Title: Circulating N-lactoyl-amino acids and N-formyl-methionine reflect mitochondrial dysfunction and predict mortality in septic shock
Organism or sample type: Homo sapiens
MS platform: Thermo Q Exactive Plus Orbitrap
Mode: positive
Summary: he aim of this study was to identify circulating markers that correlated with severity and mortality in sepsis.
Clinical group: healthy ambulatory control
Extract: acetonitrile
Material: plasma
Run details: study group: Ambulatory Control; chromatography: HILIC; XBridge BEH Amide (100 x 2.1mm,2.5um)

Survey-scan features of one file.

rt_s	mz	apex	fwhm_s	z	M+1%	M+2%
354	552.972	5.1e5	6	-	-	-
354	541.034	4.3e5	5	-	-	-
354	566.975	4.1e5	6	-	-	-
354	798.979	4.0e5	6	-	-	-
354	730.980	2.9e5	5	-	-	-
354	564.996	2.8e5	6	-	-	-
355	622.997	7.6e5	5	-	-	-
355	253.015	6.8e5	5	-	-	-
355	511.971	6.7e5	6	-	-	-
355	603.035	6.5e5	5	-	-	-
355	104.980	6.3e5	10	-	-	-
355	675.976	6.1e5	6	-	-	-
355	105.007	5.2e5	10	-	-	-
355	716.977	4.4e5	7	-	-	-
355	734.019	4.3e5	7	-	-	-
355	269.150	3.8e5	11	-	-	-
355	318.987	3.3e5	5	-	-	-
355	868.993	3.1e5	11	-	-	-
355	610.056	2.8e5	8	-	-	-
356	282.044	1.0e6	10	-	-	-
356	528.053	3.8e5	13	-	-	-
357	110.071	4.0e5	9	-	-	-
358	481.036	9.1e5	6	-	-	-
358	340.991	8.7e5	6	-	-	-
358	232.017	8.2e5	7	-	-	-
358	399.033	8.1e5	7	-	-	-
358	364.047	7.8e5	10	-	-	-
358	396.023	7.8e5	5	-	-	-
358	257.009	7.3e5	6	-	-	-
358	563.039	6.2e5	7	-	-	-
358	560.029	5.7e5	6	-	-	-
358	422.994	5.2e5	6	-	-	-
358	105.005	5.0e5	15	-	-	-
358	478.026	5.0e5	6	-	-	-
358	337.981	4.5e5	6	-	-	-
358	587.000	4.5e5	5	-	-	-
358	419.983	3.5e5	5	-	-	-
358	521.983	2.9e5	8	-	-	-
360	155.043	8.2e5	7	-	-	-
360	105.029	7.5e5	14	-	-	-
360	106.050	7.0e5	7	-	-	-
360	504.997	4.1e5	6	-	-	-
360	669.003	3.7e5	5	-	-	-
360	606.956	1.7e5	8	-	-	-
361	133.061	8.1e5	7	-	-	-
361	259.028	6.9e5	7	-	-	-
361	444.098	6.0e5	5	-	-	-
361	526.101	5.5e5	5	-	-	-
361	281.009	3.3e5	6	-	-	-
361	505.037	2.8e5	6	-	-	-
361	175.006	2.6e5	6	-	-	-
361	815.001	2.0e5	7	-	-	-
362	341.031	8.5e5	7	-	-	-
362	674.456	8.2e5	30	-	-	-
362	742.967	4.6e5	31	-	-	-
362	109.026	3.6e5	5	-	-	-
362	520.945	3.6e5	15	-	-	-
362	768.939	3.3e5	10	-	-	-
362	587.039	2.2e5	6	-	-	-
362	459.922	2.1e5	7	-	-	-
363	510.449	8.0e5	16	-	-	-
363	227.001	4.0e5	3	-	-	-
363	269.027	4.0e5	9	-	-	-
363	821.420	3.4e5	20	-	-	-
363	844.881	3.4e5	9	-	-	-
363	481.916	2.9e5	20	-	-	-
364	340.882	2.4e5	8	-	-	-
364	105.582	2.0e5	9	-	-	-
364	104.408	1.7e5	9	-	-	-
366	274.911	1.0e6	13	-	-	-
366	159.076	7.7e5	5	-	-	-
366	378.012	6.5e5	5	-	-	-
366	170.092	5.8e5	7	-	-	-
366	253.999	5.6e5	8	-	-	-
366	318.901	3.8e5	9	-	-	-
366	460.015	3.5e5	5	-	-	-
366	885.882	3.3e5	15	-	-	-
366	336.002	2.6e5	6	-	-	-
366	721.876	2.4e5	9	-	-	-
366	462.904	1.9e5	6	-	-	-
368	592.452	9.2e5	18	2	41	-
368	542.927	5.7e5	18	-	-	-
368	630.082	4.9e5	5	-	-	-
368	226.976	3.8e5	31	-	-	-
368	482.906	3.7e5	10	-	-	-
368	557.870	3.4e5	7	-	-	-
368	296.918	3.0e5	9	-	-	-
368	399.927	2.9e5	28	-	-	-
368	575.413	2.2e5	13	-	-	-
368	71.658	1.8e5	15	-	-	-
369	533.909	1.1e6	13	-	-	-
369	786.955	7.5e5	32	-	-	-
369	861.921	7.4e5	18	2	57	-
369	914.903	7.0e5	18	-	-	-
369	602.923	6.7e5	17	-	-	-
369	624.930	6.4e5	15	-	-	-
369	810.917	6.1e5	16	-	-	-
369	902.923	5.8e5	18	-	-	-
369	727.437	5.6e5	18	2	114	-
369	522.430	3.7e5	18	-	-	-
369	903.424	3.0e5	18	-	-	-
369	469.936	2.6e5	9	-	-	-
369	956.406	2.0e5	11	-	-	-
369	436.012	1.9e5	11	-	-	-
369	187.015	1.9e5	9	-	-	-
369	730.893	1.7e5	8	-	-	-
369	745.654	1.7e5	10	-	-	-
369	710.396	1.6e5	11	-	-	-
370	660.964	9.5e5	32	-	-	-
370	633.454	8.9e5	9	-	-	-
370	820.920	8.1e5	20	-	-	-
370	681.018	7.7e5	9	-	-	-
370	797.459	6.5e5	9	-	-	-
370	838.462	6.4e5	9	-	-	-
370	686.436	6.2e5	8	-	-	-
370	984.926	5.5e5	7	-	-	-
370	768.439	5.5e5	9	-	-	-
370	814.500	5.4e5	7	-	-	-
370	486.488	5.3e5	8	-	-	-
370	268.852	4.9e5	11	-	-	-
370	432.981	4.7e5	8	-	-	-
370	269.150	4.4e5	10	-	-	-
370	732.998	4.2e5	5	-	-	-
370	868.958	4.1e5	16	-	-	-
370	944.425	3.8e5	16	-	-	-
370	272.006	3.7e5	32	-	-	-
370	187.009	3.5e5	14	-	-	-
370	199.991	3.5e5	12	-	-	-
370	186.978	2.7e5	31	-	-	-
370	178.009	2.6e5	11	-	-	-
370	762.878	2.4e5	17	-	-	-
370	524.953	2.4e5	7	-	-	-
370	308.990	2.0e5	18	-	-	-
371	855.000	1.0e6	8	1	19	-
371	931.944	9.9e5	8	1	26	-
371	756.458	9.3e5	9	-	-	-
371	785.480	8.4e5	7	-	-	-
371	960.965	8.1e5	7	-	-	-
371	75.444	7.5e5	9	-	-	-
371	439.925	6.1e5	11	-	-	-
371	432.974	6.1e5	8	-	-	-
371	563.431	5.8e5	17	-	-	-
371	950.961	5.0e5	10	-	-	-
371	867.482	4.7e5	8	-	-	-
371	855.501	4.7e5	5	-	-	-
371	884.021	4.3e5	6	-	-	-
371	932.444	3.6e5	9	2	72	-
371	434.984	3.3e5	10	-	-	-
371	587.957	3.2e5	8	-	-	-
371	966.023	2.9e5	6	-	-	-
371	505.983	2.7e5	6	-	-	-
371	187.026	2.7e5	15	-	-	-
371	824.970	2.6e5	15	-	-	-
371	169.980	2.5e5	29	-	-	-
371	436.963	2.5e5	11	-	-	-
371	354.009	2.5e5	31	-	-	-
371	556.007	2.4e5	5	-	-	-
371	93.667	2.3e5	6	-	-	-
371	517.963	2.2e5	11	-	-	-
371	598.991	2.1e5	14	-	-	-
371	108.249	1.9e5	7	-	-	-
371	80.948	1.9e5	9	-	-	-
371	80.769	1.8e5	13	-	-	-
372	907.983	8.5e5	8	-	-	-
372	773.499	7.3e5	6	-	-	-
372	269.145	6.1e5	8	-	-	-
372	269.045	3.8e5	7	-	-	-
372	780.419	3.2e5	20	-	-	-
372	427.945	3.1e5	20	-	-	-
372	444.985	2.7e5	6	-	-	-
373	294.964	9.9e5	32	-	-	-
373	972.945	9.2e5	10	-	-	-
373	691.496	9.1e5	8	-	-	-
373	638.012	7.6e5	7	-	-	-
373	720.015	7.3e5	8	2	72	-
373	896.003	6.9e5	8	-	-	-
373	802.018	6.6e5	8	2	56	-
373	978.005	6.3e5	6	-	-	-
373	879.463	5.2e5	9	-	-	-
373	949.486	4.7e5	7	2	141	-
373	891.444	4.1e5	11	-	-	-
373	704.980	3.6e5	9	-	-	-
373	761.519	3.0e5	6	-	-	-
373	457.467	2.8e5	13	-	-	-
373	657.415	2.6e5	18	-	-	-
373	638.513	2.4e5	6	-	-	-
373	600.018	2.1e5	9	-	-	-
373	766.928	2.1e5	15	-	-	-
374	105.028	8.7e5	13	-	-	-
374	104.981	6.7e5	11	-	-	-
374	105.006	5.1e5	5	-	-	-
374	674.956	4.3e5	10	-	-	-
374	809.440	4.1e5	10	2	143	-
374	684.925	3.3e5	21	-	-	-
374	128.937	2.5e5	20	-	-	-
376	504.888	1.1e6	5	-	-	-
376	520.920	1.0e6	18	-	-	-
376	460.924	9.1e5	5	-	-	-
376	791.899	8.7e5	5	-	-	-
376	728.915	8.5e5	15	-	-	-
376	646.912	7.6e5	17	-	-	-
376	627.892	7.5e5	3	-	-	-
376	294.939	6.7e5	18	-	-	-
376	563.934	6.2e5	22	-	-	-
376	545.890	6.1e5	5	-	-	-
376	564.909	6.0e5	3	-	-	-
376	451.906	5.4e5	3	-	-	-
376	378.921	5.2e5	6	-	-	-
376	106.972	3.8e5	36	-	-	-
376	706.933	3.7e5	26	-	-	-
376	774.857	3.5e5	14	-	-	-
376	463.886	3.5e5	17	-	-	-
376	129.003	3.2e5	13	-	-	-
376	187.012	3.0e5	6	-	-	-
376	128.904	2.9e5	29	-	-	-
377	140.068	1.0e6	5	-	-	-
377	356.913	8.5e5	8	-	-	-
377	296.918	8.2e5	3	-	-	-
377	400.903	6.3e5	3	-	-	-
377	402.883	4.1e5	3	-	-	-
377	380.900	3.7e5	6	-	-	-
377	208.939	3.5e5	5	-	-	-
378	503.009	2.8e5	7	-	-	-
378	370.999	2.7e5	7	-	-	-
378	545.019	1.4e5	5	-	-	-
378	568.980	1.3e5	8	-	-	-
378	466.993	1.1e5	7	-	-	-
378	488.975	7.8e4	6	-	-	-
379	443.013	1.0e6	6	1	21	14
379	464.996	8.5e5	7	-	-	-
379	717.055	8.3e5	5	1	57	30
379	486.977	6.0e5	7	-	-	-
379	463.016	5.3e5	6	1	27	-
379	441.034	5.0e5	6	1	25	-
379	93.065	2.3e5	96	-	-	-
379	90.055	2.2e5	22	-	-	-
379	396.987	2.0e5	5	-	-	-
379	331.111	1.7e5	5	-	-	-
379	552.190	1.4e5	5	-	-	-
379	367.991	1.3e5	6	-	-	-
379	289.072	1.2e5	7	-	-	-
379	779.029	1.1e5	5	-	-	-
379	781.028	1.0e5	5	-	-	-
379	288.087	8.6e4	16	-	-	-
379	350.021	6.5e4	6	-	-	-
379	96.068	5.2e4	8	-	-	-
379	253.118	4.5e4	8	-	-	-
379	360.127	4.1e4	21	-	-	-
380	176.103	8.3e5	8	-	-	-
380	155.043	7.5e5	6	-	-	-
380	159.076	6.6e5	7	1	7	-
380	239.064	6.3e5	5	-	-	-
380	148.061	6.1e5	6	-	-	-
380	739.036	4.3e5	5	1	59	35
380	353.023	3.5e5	5	-	-	-
380	258.110	3.1e5	8	-	-	-
380	375.005	3.1e5	5	-	-	-
380	148.080	3.0e5	22	-	-	-
380	189.087	2.7e5	5	-	-	-
380	165.051	2.7e5	8	-	-	-
380	120.066	2.3e5	7	-	-	-
380	187.071	2.2e5	6	-	-	-
380	133.061	2.0e5	11	-	-	-
380	159.113	1.9e5	8	-	-	-
380	217.155	1.9e5	7	-	-	-
380	262.081	1.8e5	5	-	-	-
380	285.069	1.8e5	5	-	-	-
380	109.060	1.8e5	19	-	-	-
380	217.082	1.8e5	6	-	-	-
380	263.056	1.7e5	6	-	-	-
380	268.101	1.6e5	5	-	-	-
380	219.098	1.6e5	5	-	-	-
380	260.074	1.5e5	5	-	-	-
380	78.765	1.5e5	5	-	-	-
380	324.150	1.3e5	7	-	-	-
380	214.032	1.2e5	5	-	-	-
380	171.076	1.1e5	6	-	-	-
380	823.019	1.1e5	5	-	-	-
380	106.050	1.1e5	21	-	-	-
380	259.061	1.1e5	4	-	-	-
380	247.004	8.5e4	5	-	-	-
380	271.077	7.2e4	6	-	-	-
380	171.090	5.7e4	18	-	-	-
380	167.049	5.0e4	8	-	-	-
381	185.032	2.8e5	7	-	-	-
381	261.077	9.3e4	6	-	-	-
381	263.088	8.2e4	7	-	-	-
381	288.119	7.8e4	7	-	-	-
381	309.130	7.3e4	5	-	-	-
381	330.098	7.2e4	5	-	-	-
381	334.137	5.1e4	17	-	-	-
383	157.074	3.0e5	19	-	-	-
383	359.124	2.4e5	22	-	-	-
383	93.045	1.1e5	21	-	-	-
383	249.119	8.3e4	7	-	-	-
383	82.052	7.7e4	21	-	-	-
383	72.081	7.2e4	21	-	-	-
383	501.199	5.3e4	16	-	-	-
383	161.129	4.3e4	21	-	-	-
383	228.232	4.1e4	17	-	-	-
383	572.236	4.0e4	13	-	-	-
384	171.169	8.7e5	20	-	-	-
384	274.910	7.0e5	10	-	-	-
384	316.921	3.1e5	10	-	-	-
384	280.092	1.8e5	10	-	-	-
384	263.124	1.7e5	8	-	-	-
384	402.882	1.6e5	10	-	-	-
384	95.060	1.6e5	22	-	-	-
384	430.162	1.1e5	21	-	-	-
384	122.071	5.8e4	18	-	-	-
384	486.839	5.3e4	7	-	-	-
384	87.055	4.8e4	21	-	-	-
384	252.928	4.6e4	7	-	-	-
384	111.068	4.3e4	17	-	-	-
384	438.916	4.1e4	7	-	-	-
384	294.939	4.0e4	7	-	-	-
384	524.224	3.8e4	9	-	-	-
384	559.742	3.6e4	7	-	-	-
385	318.900	3.2e5	10	-	-	-
385	340.882	2.8e5	10	-	-	-
385	205.082	2.0e5	6	-	-	-
385	81.045	9.7e4	23	-	-	-
385	135.096	9.4e4	21	-	-	-
385	446.846	9.4e4	7	-	-	-
385	100.076	8.7e4	23	-	-	-
385	486.865	7.0e4	9	-	-	-
385	570.847	6.4e4	7	-	-	-
385	129.139	5.7e4	9	-	-	-
385	462.878	5.0e4	7	-	-	-
385	400.903	4.3e4	7	-	-	-
386	257.074	4.1e5	9	1	10	-
386	279.056	1.7e5	6	-	-	-
386	257.062	1.4e5	7	-	-	-
386	232.129	8.9e4	5	-	-	-
386	323.020	5.8e4	5	-	-	-
386	279.044	5.4e4	6	-	-	-
386	151.070	3.7e4	10	-	-	-
388	337.153	1.6e5	10	-	-	-
388	349.111	1.0e5	5	-	-	-
388	89.042	5.0e4	9	-	-	-
388	291.012	4.5e4	10	-	-	-
389	194.033	2.7e5	13	-	-	-
389	371.187	1.7e5	11	-	-	-
389	399.128	1.0e5	10	-	-	-
389	191.066	8.6e4	7	-	-	-
389	250.892	8.1e4	10	-	-	-
389	288.004	6.3e4	10	-	-	-
389	116.107	4.9e4	20	-	-	-
389	178.036	4.4e4	15	-	-	-
389	329.031	4.2e4	11	-	-	-
389	275.072	3.6e4	5	-	-	-
390	346.020	5.6e5	6	-	-	-
390	147.113	2.9e5	23	1	7	-
390	392.116	1.7e5	13	-	-	-
390	368.002	1.5e5	6	-	-	-
390	365.203	1.4e5	6	-	-	-
390	145.097	1.3e5	6	-	-	-
390	342.017	1.1e5	6	-	-	-
390	146.980	1.0e5	16	-	-	-
390	363.998	6.5e4	4	-	-	-
390	175.119	6.5e4	16	-	-	-
390	130.086	5.9e4	22	-	-	-
390	375.098	5.2e4	16	-	-	-
390	136.097	5.2e4	7	-	-	-
390	214.090	4.5e4	21	-	-	-
390	128.107	4.4e4	17	-	-	-
391	298.101	4.7e5	6	-	-	-
391	124.087	2.9e5	24	1	9	-
391	111.055	2.0e5	22	-	-	-
391	371.223	1.1e5	6	-	-	-
391	320.083	9.3e4	5	-	-	-
391	99.067	7.0e4	17	-	-	-
391	89.071	4.7e4	21	-	-	-
392	122.081	8.3e5	18	1	4	-
392	84.044	8.2e5	24	-	-	-
392	204.913	4.2e5	9	-	-	-
392	205.118	3.3e5	23	1	13	-
392	114.066	3.0e5	105	-	-	-
392	246.924	2.9e5	9	-	-	-
392	104.071	2.7e5	24	-	-	-
392	270.885	2.0e5	9	-	-	-
392	101.071	1.9e5	22	-	-	-
392	108.056	1.7e5	17	-	-	-
392	125.071	1.7e5	18	-	-	-
392	348.070	1.6e5	18	-	-	-
392	180.895	1.5e5	6	-	-	-
392	253.080	1.4e5	5	-	-	-
392	213.087	1.4e5	5	-	-	-
392	285.120	1.3e5	6	-	-	-
392	156.072	1.1e5	11	-	-	-
392	97.040	1.1e5	22	-	-	-
392	286.104	8.7e4	9	-	-	-
392	413.035	8.3e4	5	-	-	-
392	128.071	8.0e4	18	-	-	-
392	305.146	7.5e4	4	-	-	-
392	235.021	6.9e4	8	-	-	-
392	364.171	6.6e4	5	-	-	-
392	228.098	6.5e4	8	-	-	-
392	115.050	6.2e4	20	-	-	-
392	134.118	6.2e4	18	-	-	-
